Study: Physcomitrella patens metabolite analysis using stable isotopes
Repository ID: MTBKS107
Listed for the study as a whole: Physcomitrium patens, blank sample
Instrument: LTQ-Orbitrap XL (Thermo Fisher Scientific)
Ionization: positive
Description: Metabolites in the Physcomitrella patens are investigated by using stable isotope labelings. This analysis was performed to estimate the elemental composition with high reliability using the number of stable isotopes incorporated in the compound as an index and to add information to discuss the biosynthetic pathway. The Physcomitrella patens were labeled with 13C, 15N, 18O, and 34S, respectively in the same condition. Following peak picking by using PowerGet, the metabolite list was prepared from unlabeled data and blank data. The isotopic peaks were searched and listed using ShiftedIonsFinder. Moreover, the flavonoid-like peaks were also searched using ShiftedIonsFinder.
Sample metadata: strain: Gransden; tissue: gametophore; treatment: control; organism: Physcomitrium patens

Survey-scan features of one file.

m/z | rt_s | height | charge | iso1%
232.980 | 1752 | 4.5e4 | - | -
149.956 | 1752 | 1.9e4 | - | -
591.280 | 1752 | 1.7e4 | 1 | 36
626.317 | 1752 | 1.5e4 | 1 | 31
230.175 | 1755 | 7.2e4 | 1 | 11
112.018 | 1755 | 3.1e4 | - | -
184.961 | 1755 | 1.9e4 | - | -
212.164 | 1755 | 1.5e4 | - | -
258.887 | 1755 | 1.4e4 | - | -
227.128 | 1760 | 2.1e4 | - | -
199.988 | 1767 | 1.0e5 | - | -
154.990 | 1767 | 2.0e4 | - | -
201.008 | 1767 | 1.9e4 | - | -
227.983 | 1770 | 9.8e4 | 1 | 5
111.020 | 1770 | 6.8e4 | - | -
110.020 | 1772 | 8.6e4 | - | -
189.091 | 1780 | 6.2e4 | - | -
370.307 | 1780 | 5.4e4 | - | -
320.058 | 1780 | 3.5e4 | - | -
356.291 | 1780 | 2.4e4 | 1 | 17
225.112 | 1780 | 2.4e4 | - | -
324.029 | 1780 | 1.7e4 | - | -
396.223 | 1791 | 6.6e4 | 1 | 18
361.186 | 1793 | 1.8e4 | - | -
343.175 | 1793 | 1.5e4 | - | -
456.244 | 1796 | 3.4e4 | - | -
539.249 | 1798 | 4.7e4 | - | -
521.238 | 1798 | 3.1e4 | 1 | 20
556.275 | 1798 | 1.7e4 | - | -
334.186 | 1801 | 8.8e4 | 1 | 13
572.343 | 1801 | 8.1e4 | 1 | 28
249.061 | 1801 | 1.5e4 | - | -
650.262 | 1801 | 1.4e4 | - | -
189.091 | 1803 | 1.1e5 | 1 | 10
1141.167 | 1803 | 2.8e4 | 1 | 58
305.071 | 1803 | 1.5e4 | - | -
102.091 | 1806 | 1.4e5 | - | -
207.102 | 1806 | 1.3e5 | 1 | 14
193.122 | 1806 | 9.7e4 | 1 | 9
225.112 | 1806 | 9.6e4 | 1 | 9
